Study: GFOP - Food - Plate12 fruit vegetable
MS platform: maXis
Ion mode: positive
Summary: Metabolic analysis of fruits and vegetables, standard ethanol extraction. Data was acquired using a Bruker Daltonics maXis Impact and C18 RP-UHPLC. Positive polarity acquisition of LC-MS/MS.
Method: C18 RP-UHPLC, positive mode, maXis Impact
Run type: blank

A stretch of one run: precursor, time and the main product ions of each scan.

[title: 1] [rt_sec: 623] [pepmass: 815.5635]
86.096 [2]
125.001 [2]
184.072 [93]
185.079 [5]
186.124 [2]
337.108 [3]
575.501 [4]
629.552 [2]
631.558 [3]
632.581 [3]
688.623 [2]
815.558 [100]

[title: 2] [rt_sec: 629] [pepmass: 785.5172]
184.073 [100]
185.077 [5]
785.513 [14]

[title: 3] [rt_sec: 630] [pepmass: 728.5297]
123.117 [4]
148.995 [9]
183.041 [10]
263.238 [4]
337.276 [4]
341.308 [4]
577.517 [4]
599.504 [28]
600.502 [11]
601.518 [100]
602.523 [28]
603.529 [10]
725.501 [9]
726.513 [6]

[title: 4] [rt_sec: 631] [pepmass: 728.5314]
109.103 [5]
148.997 [11]
183.040 [14]
261.219 [7]
337.271 [7]
339.293 [6]
341.307 [10]
599.501 [27]
600.503 [19]
601.519 [100]
602.524 [41]
603.531 [13]
604.542 [5]
725.505 [10]

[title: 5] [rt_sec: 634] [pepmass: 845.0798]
117.095 [2]
118.089 [2]
175.133 [4]
184.073 [23]
389.252 [3]
505.339 [3]
535.197 [2]
575.507 [2]
601.521 [7]
679.457 [2]
737.498 [2]
842.562 [2]
843.560 [13]
845.084 [100]

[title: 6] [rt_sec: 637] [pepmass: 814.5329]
99.082 [4]
146.984 [4]
184.074 [49]
359.203 [2]
417.242 [2]
475.281 [2]
575.510 [4]
591.373 [2]
601.520 [2]
707.448 [3]
791.526 [3]
792.036 [2]
810.602 [3]
814.533 [100]

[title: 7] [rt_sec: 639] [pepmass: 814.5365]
87.045 [2]
184.074 [33]
185.074 [3]
417.254 [3]
475.284 [2]
533.337 [2]
575.499 [3]
591.372 [2]
601.520 [2]
791.538 [3]
792.030 [3]
811.597 [2]
812.615 [3]
814.535 [100]

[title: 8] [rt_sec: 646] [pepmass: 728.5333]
95.085 [6]
109.102 [5]
135.119 [4]
148.999 [10]
183.042 [6]
261.221 [9]
335.259 [5]
341.304 [7]
599.503 [25]
600.503 [12]
601.520 [100]
602.524 [42]
603.527 [12]
725.496 [10]

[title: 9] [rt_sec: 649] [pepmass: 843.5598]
157.123 [2]
184.073 [6]
229.144 [2]
417.246 [2]
475.255 [2]
533.328 [2]
575.500 [2]
591.369 [3]
601.525 [4]
649.419 [3]
707.447 [3]
765.496 [2]
820.537 [2]
843.555 [100]

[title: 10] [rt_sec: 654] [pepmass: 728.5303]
95.086 [8]
123.115 [5]
148.998 [10]
183.041 [11]
261.221 [7]
263.238 [5]
335.262 [4]
341.305 [6]
599.502 [26]
600.507 [7]
601.518 [100]
602.524 [35]
603.525 [14]
725.496 [10]

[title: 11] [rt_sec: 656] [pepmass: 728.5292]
95.086 [7]
121.102 [5]
148.997 [7]
183.041 [12]
261.224 [15]
317.245 [5]
335.259 [6]
341.304 [15]
599.506 [26]
600.511 [11]
601.520 [100]
602.521 [38]
603.531 [12]
725.506 [11]

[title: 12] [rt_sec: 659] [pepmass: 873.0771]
200.124 [4]
417.253 [2]
475.292 [2]
533.328 [3]
591.370 [2]
649.408 [3]
707.439 [2]
765.488 [3]
823.535 [2]
850.078 [2]
870.596 [2]
871.423 [4]
871.576 [2]
873.076 [100]

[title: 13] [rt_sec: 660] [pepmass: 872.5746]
99.080 [2]
184.073 [2]
229.140 [2]
417.244 [2]
475.288 [2]
534.345 [2]
591.374 [3]
649.406 [3]
707.447 [2]
765.500 [3]
786.007 [2]
870.098 [3]
870.596 [3]
872.576 [100]

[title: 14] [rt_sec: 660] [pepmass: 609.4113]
310.309 [6]
563.376 [6]
607.533 [6]
609.409 [100]

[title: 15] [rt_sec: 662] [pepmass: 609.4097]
309.328 [10]
310.309 [10]
609.411 [100]

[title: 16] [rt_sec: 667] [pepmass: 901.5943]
157.125 [2]
229.140 [3]
417.248 [4]
475.290 [2]
533.328 [2]
591.368 [3]
649.417 [3]
707.458 [3]
765.509 [3]
823.542 [2]
899.129 [3]
899.611 [2]
901.596 [100]

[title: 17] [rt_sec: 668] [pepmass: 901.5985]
87.044 [2]
200.123 [2]
417.249 [2]
475.282 [3]
533.328 [3]
649.419 [3]
707.456 [4]
765.494 [3]
823.537 [3]
879.547 [2]
881.581 [2]
899.115 [5]
899.623 [2]
901.597 [100]

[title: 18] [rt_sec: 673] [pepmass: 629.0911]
186.126 [5]
563.373 [5]
629.094 [100]

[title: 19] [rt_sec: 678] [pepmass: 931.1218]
87.045 [2]
175.134 [1]
417.246 [2]
475.302 [2]
533.327 [4]
591.373 [3]
649.415 [2]
707.450 [3]
765.492 [3]
823.550 [2]
928.148 [2]
928.629 [2]
931.117 [100]

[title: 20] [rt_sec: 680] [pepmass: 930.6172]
87.044 [2]
157.125 [2]
258.161 [2]
475.286 [2]
533.329 [2]
591.380 [2]
649.409 [2]
707.463 [2]
765.498 [3]
823.545 [3]
881.598 [3]
928.135 [3]
928.644 [2]
930.617 [100]

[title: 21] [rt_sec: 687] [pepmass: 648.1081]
337.104 [13]
648.105 [100]

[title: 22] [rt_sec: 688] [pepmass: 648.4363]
337.107 [12]
351.224 [3]
438.282 [3]
632.095 [4]
648.441 [100]

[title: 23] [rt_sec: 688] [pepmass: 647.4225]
337.103 [45]
351.227 [13]
438.290 [18]
647.426 [100]

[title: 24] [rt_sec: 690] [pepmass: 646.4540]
632.426 [100]

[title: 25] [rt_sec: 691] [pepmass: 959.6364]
117.091 [2]
417.253 [2]
475.287 [2]
591.385 [2]
649.416 [2]
707.449 [2]
765.496 [3]
823.534 [2]
881.565 [2]
957.164 [2]
957.665 [4]
959.641 [100]

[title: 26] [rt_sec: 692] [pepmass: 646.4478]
337.103 [50]
447.295 [52]
505.329 [45]
591.356 [51]
632.428 [100]

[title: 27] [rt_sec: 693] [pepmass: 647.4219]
337.106 [10]
563.382 [4]
632.090 [7]
632.417 [9]
647.421 [100]

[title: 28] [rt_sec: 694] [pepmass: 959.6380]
591.372 [2]
649.413 [2]
707.462 [2]
765.504 [4]
957.160 [4]
957.667 [2]
959.637 [100]

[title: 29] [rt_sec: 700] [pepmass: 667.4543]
666.773 [56]
667.105 [45]
667.403 [85]
667.448 [100]
667.782 [74]

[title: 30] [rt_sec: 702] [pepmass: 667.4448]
651.767 [7]
667.445 [100]

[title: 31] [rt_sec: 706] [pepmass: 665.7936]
136.062 [61]
365.222 [65]
394.243 [82]
423.764 [75]
568.359 [67]
649.422 [79]
651.436 [77]
651.776 [100]

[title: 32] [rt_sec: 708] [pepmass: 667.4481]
423.269 [2]
447.292 [2]
621.421 [2]
646.425 [1]
651.433 [4]
651.769 [4]
652.097 [4]
652.449 [2]
667.449 [100]

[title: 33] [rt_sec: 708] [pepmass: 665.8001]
389.253 [59]
438.286 [59]
467.314 [55]
505.334 [76]
621.411 [66]
651.426 [91]
651.766 [100]
652.094 [80]

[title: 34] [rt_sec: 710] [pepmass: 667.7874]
380.247 [2]
447.297 [2]
467.308 [2]
496.270 [7]
505.336 [2]
552.336 [7]
553.326 [2]
621.415 [3]
651.427 [3]
651.781 [3]
664.460 [2]
667.786 [100]

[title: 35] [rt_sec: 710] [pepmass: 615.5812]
615.580 [100]

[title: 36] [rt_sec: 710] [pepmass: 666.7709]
409.270 [10]
439.196 [26]
440.206 [8]
495.266 [68]
496.266 [31]
497.258 [7]
551.327 [55]
552.333 [36]
607.390 [35]
608.393 [23]
609.394 [7]
663.455 [13]
666.770 [100]

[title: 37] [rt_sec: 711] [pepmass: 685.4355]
685.437 [100]

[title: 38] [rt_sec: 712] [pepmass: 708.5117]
439.197 [5]
440.202 [5]
495.268 [57]
496.264 [18]
551.327 [59]
552.331 [26]
607.392 [100]
608.398 [46]
663.454 [91]
664.460 [42]
665.455 [9]
687.467 [6]
705.457 [6]
705.796 [12]

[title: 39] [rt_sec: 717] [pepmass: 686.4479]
481.303 [2]
533.326 [2]
649.405 [2]
670.783 [8]
671.124 [3]
671.452 [4]
671.783 [3]
686.448 [100]

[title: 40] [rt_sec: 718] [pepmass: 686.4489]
423.260 [2]
481.322 [2]
670.780 [4]
671.111 [9]
683.430 [4]
686.450 [100]

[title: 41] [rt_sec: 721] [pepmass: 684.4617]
467.316 [46]
559.514 [57]
670.783 [100]
671.141 [48]
671.454 [55]

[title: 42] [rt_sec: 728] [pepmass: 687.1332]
371.742 [3]
409.261 [4]
685.437 [24]
687.134 [100]

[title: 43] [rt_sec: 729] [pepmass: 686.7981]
467.312 [4]
686.799 [100]

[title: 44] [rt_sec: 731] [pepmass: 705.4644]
423.263 [7]
510.325 [6]
576.500 [8]
690.117 [9]
703.561 [6]
705.463 [100]

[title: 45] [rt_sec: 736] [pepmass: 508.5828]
506.565 [4]
508.580 [100]

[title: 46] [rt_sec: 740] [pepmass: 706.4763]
705.464 [68]
705.800 [43]
706.140 [67]
706.308 [6]
706.478 [100]
706.575 [4]
706.816 [47]

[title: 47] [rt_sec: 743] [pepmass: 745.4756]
148.994 [22]
170.981 [6]
189.089 [6]
301.215 [11]
325.209 [6]
465.242 [10]
467.251 [9]
489.239 [15]
601.517 [19]
602.527 [6]
621.489 [7]
623.504 [20]
743.461 [12]
745.473 [100]

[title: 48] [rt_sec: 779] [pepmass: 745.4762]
148.995 [23]
301.210 [9]
465.238 [12]
467.250 [5]
489.239 [8]
601.523 [11]
621.487 [7]
623.498 [14]
624.511 [4]
743.453 [7]
745.477 [100]

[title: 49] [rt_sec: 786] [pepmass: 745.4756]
148.997 [22]
195.003 [18]
301.214 [6]
325.206 [7]
465.236 [7]
467.254 [7]
489.239 [8]
551.504 [4]
599.505 [5]
601.520 [12]
623.500 [16]
624.501 [6]
743.462 [12]
745.477 [100]
